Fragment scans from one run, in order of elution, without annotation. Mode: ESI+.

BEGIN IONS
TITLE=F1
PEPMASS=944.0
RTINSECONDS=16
251.9 112
273.9 91
347.5 106
433.9 72
448.6 45
457.3 57
552.8 45
585.0 48
643.0 60
679.0 51
809.9 78
850.5 54
944.0 999
END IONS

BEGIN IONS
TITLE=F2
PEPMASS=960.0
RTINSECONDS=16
321.9 83
368.8 53
373.5 62
451.8 68
489.4 92
669.7 65
752.0 53
809.1 47
828.7 77
840.6 56
849.3 59
922.0 208
923.0 62
960.0 999
END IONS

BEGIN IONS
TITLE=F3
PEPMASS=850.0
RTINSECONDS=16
267.0 50
290.0 72
324.0 58
339.2 56
345.1 54
389.0 72
548.6 60
645.3 54
676.0 116
704.7 56
786.8 58
808.0 999
809.0 112
850.0 575
END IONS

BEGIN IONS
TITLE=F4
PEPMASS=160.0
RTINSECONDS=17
98.0 209
114.0 158
118.0 75
132.0 83
132.0 63
135.9 72
141.9 48
142.0 104
143.1 78
154.0 72
160.0 999
END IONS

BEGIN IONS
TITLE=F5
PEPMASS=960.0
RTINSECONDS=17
167.9 97
171.9 132
331.9 101
544.0 85
566.0 113
587.0 113
590.8 75
644.7 91
720.9 79
790.0 110
922.0 299
958.0 148
959.9 110
960.0 999
END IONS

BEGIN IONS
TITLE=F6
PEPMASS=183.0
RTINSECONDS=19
98.0 78
114.0 194
132.0 121
142.0 388
144.0 38
160.0 999
161.0 35
178.0 188
179.0 36
183.0 65
END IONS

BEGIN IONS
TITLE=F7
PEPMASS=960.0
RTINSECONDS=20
152.9 70
387.8 63
462.7 63
678.0 99
789.9 63
790.0 87
818.2 94
853.0 72
922.0 84
922.0 258
923.0 77
941.0 63
941.3 75
960.0 999
END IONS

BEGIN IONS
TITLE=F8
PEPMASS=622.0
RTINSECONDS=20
112.0 40
243.9 67
269.9 68
287.9 51
330.0 55
332.0 51
373.9 37
394.0 115
414.0 67
456.0 48
478.0 43
539.5 41
540.0 119
622.0 999
END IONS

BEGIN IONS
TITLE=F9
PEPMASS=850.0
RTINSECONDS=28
184.0 49
190.0 51
212.9 51
247.9 55
248.9 59
479.1 49
544.0 123
625.8 71
656.0 87
676.0 79
807.9 85
808.0 999
809.0 135
850.0 319
END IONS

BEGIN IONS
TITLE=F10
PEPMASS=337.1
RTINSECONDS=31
240.1 89
243.0 89
255.1 114
255.5 96
262.9 96
279.0 68
288.9 82
306.1 75
309.5 135
335.2 149
335.2 82
335.3 75
337.1 999
337.2 281
END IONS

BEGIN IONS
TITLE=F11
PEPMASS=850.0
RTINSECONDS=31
194.0 52
240.0 48
319.9 62
336.9 52
544.0 80
636.0 52
656.0 78
676.0 151
741.0 56
768.7 58
791.8 52
808.0 999
809.0 165
850.0 428
END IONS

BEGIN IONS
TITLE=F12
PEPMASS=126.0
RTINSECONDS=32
85.0 999
103.0 198
113.0 54
115.0 60
121.0 108
126.0 147
126.1 63
END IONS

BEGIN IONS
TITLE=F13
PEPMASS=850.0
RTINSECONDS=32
174.0 88
319.9 90
350.9 62
451.9 77
529.2 73
545.1 65
676.0 67
677.0 110
807.9 90
808.0 999
808.1 65
809.0 265
816.3 71
850.1 538
END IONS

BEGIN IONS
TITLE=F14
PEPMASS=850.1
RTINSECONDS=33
339.2 69
401.7 57
421.9 69
431.9 106
564.0 57
656.0 120
657.0 53
676.0 65
737.8 53
807.9 79
808.0 999
809.0 59
810.0 97
850.0 388
END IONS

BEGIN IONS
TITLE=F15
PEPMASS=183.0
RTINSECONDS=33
98.0 631
114.0 369
118.9 42
131.0 43
132.0 201
139.9 82
142.0 577
142.0 40
154.0 58
160.0 999
161.0 105
170.6 48
178.0 184
183.0 104
END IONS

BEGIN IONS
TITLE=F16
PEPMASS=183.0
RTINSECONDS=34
98.0 541
111.0 43
114.0 239
115.0 64
116.0 82
117.9 41
132.0 170
142.0 224
142.1 44
143.0 59
144.0 47
160.0 999
161.0 108
178.0 135
END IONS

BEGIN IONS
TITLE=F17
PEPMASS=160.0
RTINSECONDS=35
89.9 51
90.9 114
98.0 149
114.0 355
130.0 43
132.0 257
133.0 73
136.9 51
142.0 531
143.0 49
159.6 46
160.0 999
160.1 30
END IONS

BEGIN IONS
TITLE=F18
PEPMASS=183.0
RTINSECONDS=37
98.0 200
114.0 142
132.0 95
142.0 359
160.0 999
161.0 55
162.0 35
178.0 50
183.0 30
END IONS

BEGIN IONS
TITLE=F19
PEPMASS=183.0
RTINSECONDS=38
98.0 128
114.0 281
116.0 100
118.9 65
132.0 195
139.1 49
142.0 418
143.0 38
153.0 48
160.0 999
178.0 132
179.0 55
181.0 36
183.0 44
END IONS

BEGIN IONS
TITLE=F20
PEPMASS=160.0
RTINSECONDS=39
75.0 118
90.9 66
92.0 107
98.0 512
114.0 140
116.0 144
132.0 155
133.0 74
142.0 70
150.0 52
154.0 74
159.9 63
160.0 999
160.1 70
END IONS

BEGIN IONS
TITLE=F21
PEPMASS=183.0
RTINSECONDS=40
98.0 198
99.0 43
114.0 214
132.0 53
142.0 384
143.0 31
159.4 32
160.0 999
161.0 76
162.0 35
178.0 199
END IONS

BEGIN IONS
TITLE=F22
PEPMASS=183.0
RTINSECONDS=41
98.0 316
114.0 150
115.9 33
116.0 58
118.0 46
132.0 84
142.0 371
160.0 999
160.0 38
177.0 30
178.0 38
178.0 177
179.0 54
182.9 45
END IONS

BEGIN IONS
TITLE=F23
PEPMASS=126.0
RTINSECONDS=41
85.0 999
91.0 101
97.0 88
99.0 65
99.0 55
103.0 136
109.0 58
112.5 107
117.0 75
126.0 68
END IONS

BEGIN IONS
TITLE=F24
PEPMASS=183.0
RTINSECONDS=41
98.0 378
114.0 225
132.0 258
141.0 32
142.0 411
159.0 70
160.0 999
161.0 89
178.0 152
179.9 61
183.0 31
END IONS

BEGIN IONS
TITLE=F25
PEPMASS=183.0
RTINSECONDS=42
98.0 400
114.0 211
116.0 33
132.0 249
142.0 433
159.0 56
160.0 999
161.0 33
177.2 33
178.0 95
END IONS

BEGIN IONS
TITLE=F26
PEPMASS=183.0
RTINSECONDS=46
98.0 175
114.0 165
116.0 51
127.0 57
132.0 115
142.0 271
160.0 999
161.0 45
162.0 64
174.0 77
178.0 137
180.0 80
183.0 55
183.0 57
END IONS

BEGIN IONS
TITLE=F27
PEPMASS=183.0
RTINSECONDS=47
98.0 197
105.9 35
114.0 255
117.0 50
124.0 30
132.0 189
134.0 34
142.0 441
150.0 35
159.9 30
160.0 999
162.0 86
178.0 77
182.9 44
END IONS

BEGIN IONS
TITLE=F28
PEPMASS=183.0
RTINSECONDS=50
97.0 33
98.0 51
114.0 144
116.0 61
118.9 30
132.0 136
142.0 263
143.0 48
144.0 42
157.0 32
160.0 999
178.0 248
182.9 56
183.0 59
END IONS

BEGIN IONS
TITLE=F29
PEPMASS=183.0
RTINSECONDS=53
98.0 148
114.0 191
132.0 83
142.0 428
143.0 35
157.0 33
160.0 999
164.9 37
178.0 122
183.0 86
END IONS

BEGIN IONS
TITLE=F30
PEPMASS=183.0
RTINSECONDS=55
98.0 230
99.0 51
114.0 79
115.0 51
132.0 141
136.0 37
141.0 35
142.0 521
155.0 56
158.0 35
160.0 999
161.0 33
178.0 221
183.0 85
END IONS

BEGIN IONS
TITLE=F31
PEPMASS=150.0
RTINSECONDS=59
90.9 89
122.0 121
128.0 84
132.0 154
133.0 84
147.0 117
150.0 999
150.1 243
END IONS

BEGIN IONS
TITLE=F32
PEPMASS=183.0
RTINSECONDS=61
85.0 44
98.0 252
99.3 49
114.0 167
131.0 33
131.0 36
132.0 94
142.0 214
154.9 46
159.9 42
160.0 999
161.0 88
178.0 118
182.9 51
END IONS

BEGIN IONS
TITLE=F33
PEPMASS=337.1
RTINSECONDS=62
95.1 67
115.0 62
173.0 74
188.0 67
214.9 59
238.1 64
271.1 77
277.1 69
278.9 82
302.9 62
313.2 67
323.4 69
335.2 180
337.1 999
END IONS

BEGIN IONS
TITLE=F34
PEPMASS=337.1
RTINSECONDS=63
172.0 80
234.9 84
255.1 102
264.9 73
275.3 84
284.3 80
311.2 91
320.1 73
326.9 69
331.2 65
332.2 94
335.1 73
337.0 80
337.1 999
END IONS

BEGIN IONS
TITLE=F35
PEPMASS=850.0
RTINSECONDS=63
245.9 138
319.9 108
420.9 96
490.0 99
544.0 144
563.7 84
592.8 87
676.0 213
707.3 147
762.3 84
808.0 999
809.0 108
846.7 90
850.0 543
END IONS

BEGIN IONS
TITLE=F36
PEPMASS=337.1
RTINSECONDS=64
113.0 94
144.0 73
208.9 87
209.4 108
223.0 66
236.9 73
247.0 80
253.1 80
255.1 184
261.3 69
313.1 83
329.7 69
335.2 73
337.1 999
END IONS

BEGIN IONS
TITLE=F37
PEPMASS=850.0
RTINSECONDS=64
176.0 83
212.9 73
340.8 62
355.0 86
411.9 128
431.9 64
491.9 66
676.0 73
726.7 71
808.0 999
808.1 109
809.0 306
810.0 66
850.0 421
END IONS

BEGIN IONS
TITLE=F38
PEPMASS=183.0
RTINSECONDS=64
98.0 267
114.0 88
116.0 63
132.0 123
141.9 62
142.0 256
159.0 44
160.0 999
161.0 86
171.2 34
178.0 187
END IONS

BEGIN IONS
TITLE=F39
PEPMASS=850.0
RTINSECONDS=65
176.0 103
277.0 72
319.9 61
433.9 55
434.8 59
453.9 55
510.1 70
584.0 108
637.0 79
676.0 103
676.1 75
808.0 999
809.0 233
850.1 560
END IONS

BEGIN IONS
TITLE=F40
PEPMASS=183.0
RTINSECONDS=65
98.0 376
114.0 126
116.0 40
123.0 40
131.0 42
132.0 188
142.0 151
159.0 31
159.9 34
160.0 999
161.0 34
178.0 95
END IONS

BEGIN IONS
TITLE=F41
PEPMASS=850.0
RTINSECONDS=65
237.0 66
271.9 77
297.0 68
319.9 97
451.9 93
457.8 64
471.9 82
544.0 108
676.0 137
807.9 95
808.0 999
808.9 79
809.0 146
850.0 613
END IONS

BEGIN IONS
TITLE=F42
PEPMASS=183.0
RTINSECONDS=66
98.0 399
114.0 353
115.0 70
119.0 62
121.1 52
132.0 60
139.0 94
141.0 58
142.0 610
160.0 999
160.1 52
161.0 114
178.0 124
180.0 130
END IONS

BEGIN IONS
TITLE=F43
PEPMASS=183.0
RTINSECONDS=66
85.0 111
98.0 383
99.0 61
114.0 300
126.0 93
132.0 344
132.0 71
140.0 63
142.0 251
160.0 999
161.0 69
162.0 53
178.0 235
179.0 77
END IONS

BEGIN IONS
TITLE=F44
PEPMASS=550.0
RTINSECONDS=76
87.0 131
116.0 227
134.0 167
246.9 147
280.4 195
321.2 131
362.5 131
404.1 163
516.9 131
527.0 999
527.5 569
529.0 155
532.2 159
538.5 247
END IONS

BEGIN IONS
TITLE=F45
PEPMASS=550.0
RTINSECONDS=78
116.0 222
131.0 147
134.0 190
203.0 151
278.9 139
319.5 135
320.9 166
349.0 155
392.0 147
526.0 210
526.5 290
526.5 472
527.0 999
527.5 396
END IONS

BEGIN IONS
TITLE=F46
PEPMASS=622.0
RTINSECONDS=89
165.0 64
241.9 48
247.9 50
281.9 52
394.0 88
414.0 59
416.0 66
420.2 59
476.0 104
478.0 149
505.5 59
540.0 145
558.0 50
622.0 999
END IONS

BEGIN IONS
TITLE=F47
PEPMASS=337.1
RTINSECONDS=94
114.0 126
189.0 98
189.0 98
236.9 82
247.0 135
260.9 102
290.9 98
305.3 114
313.9 106
319.3 82
331.0 118
332.2 114
335.2 90
337.1 999
END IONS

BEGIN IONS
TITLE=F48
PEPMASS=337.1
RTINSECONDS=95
113.0 78
195.0 75
226.8 88
241.1 75
245.9 78
251.0 105
253.8 85
265.1 129
265.6 149
277.2 85
283.1 108
292.9 159
335.2 119
337.1 999
END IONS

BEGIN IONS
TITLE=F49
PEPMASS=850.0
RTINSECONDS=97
322.0 101
359.9 152
414.3 107
425.6 95
563.9 101
564.0 168
610.1 104
624.8 98
656.0 120
661.0 95
676.0 117
808.0 999
809.0 389
850.0 715
END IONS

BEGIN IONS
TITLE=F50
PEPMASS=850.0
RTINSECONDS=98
181.0 63
237.0 108
243.9 60
431.9 67
550.9 69
564.9 96
605.2 75
616.5 71
676.0 98
728.9 67
807.9 100
808.0 999
809.0 229
850.0 480
END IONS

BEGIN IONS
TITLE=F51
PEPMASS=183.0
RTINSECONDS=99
98.0 337
114.0 397
118.0 103
118.9 64
130.0 89
132.0 237
134.9 103
142.0 999
148.6 159
153.1 50
156.0 110
160.0 815
177.0 64
178.0 421
END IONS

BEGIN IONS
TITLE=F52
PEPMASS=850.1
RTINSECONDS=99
194.0 61
400.9 59
563.4 98
564.0 83
676.0 131
676.0 98
696.0 104
754.5 70
807.9 102
808.0 999
808.1 53
809.0 136
849.9 59
850.0 414
END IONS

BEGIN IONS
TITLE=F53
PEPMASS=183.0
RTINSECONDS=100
98.0 86
108.0 69
109.0 60
114.0 201
132.0 122
137.1 62
142.0 330
158.0 60
159.9 86
160.0 999
160.1 91
164.0 84
165.1 72
178.0 194
END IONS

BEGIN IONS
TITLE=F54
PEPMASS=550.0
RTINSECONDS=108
116.0 145
134.0 136
203.0 126
216.9 120
245.9 107
319.5 139
378.3 101
526.5 401
527.0 999
527.5 521
528.0 101
530.2 130
537.0 117
539.0 142
END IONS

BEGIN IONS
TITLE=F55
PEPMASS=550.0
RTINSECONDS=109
116.0 366
245.9 121
320.4 124
326.5 136
368.5 124
380.1 158
495.5 147
526.5 166
527.0 999
527.5 253
528.0 245
535.4 140
538.5 181
548.0 136
END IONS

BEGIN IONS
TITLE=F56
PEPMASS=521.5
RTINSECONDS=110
247.0 142
339.5 125
340.0 129
342.9 207
348.5 121
395.5 190
430.1 134
449.3 134
498.5 500
499.0 293
502.0 181
507.5 999
509.5 134
516.5 215
END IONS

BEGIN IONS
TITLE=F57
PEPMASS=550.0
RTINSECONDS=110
116.0 125
134.0 150
187.9 112
247.9 147
328.0 103
479.5 147
526.0 112
526.5 197
527.0 999
527.5 153
528.0 197
532.5 109
538.0 128
538.5 134
END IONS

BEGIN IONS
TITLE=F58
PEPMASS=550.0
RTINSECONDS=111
116.0 114
131.0 95
156.0 111
216.9 92
230.9 111
291.2 111
395.5 92
451.5 98
507.2 98
520.9 89
526.5 631
527.0 999
527.5 339
528.0 171
END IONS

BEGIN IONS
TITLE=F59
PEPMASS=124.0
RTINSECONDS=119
85.0 530
123.8 112
124.0 500
124.0 999
124.1 612
124.1 245
END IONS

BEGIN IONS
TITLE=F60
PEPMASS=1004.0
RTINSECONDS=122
84.9 94
347.0 160
424.9 118
441.1 80
495.7 101
599.9 84
652.2 111
654.7 77
659.6 87
676.0 80
736.7 84
922.1 125
944.0 999
946.0 125
END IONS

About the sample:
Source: Mus musculus
Acquired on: maXis
Preparation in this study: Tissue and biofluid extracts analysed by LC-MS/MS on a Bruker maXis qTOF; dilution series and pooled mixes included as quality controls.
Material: feces
Title: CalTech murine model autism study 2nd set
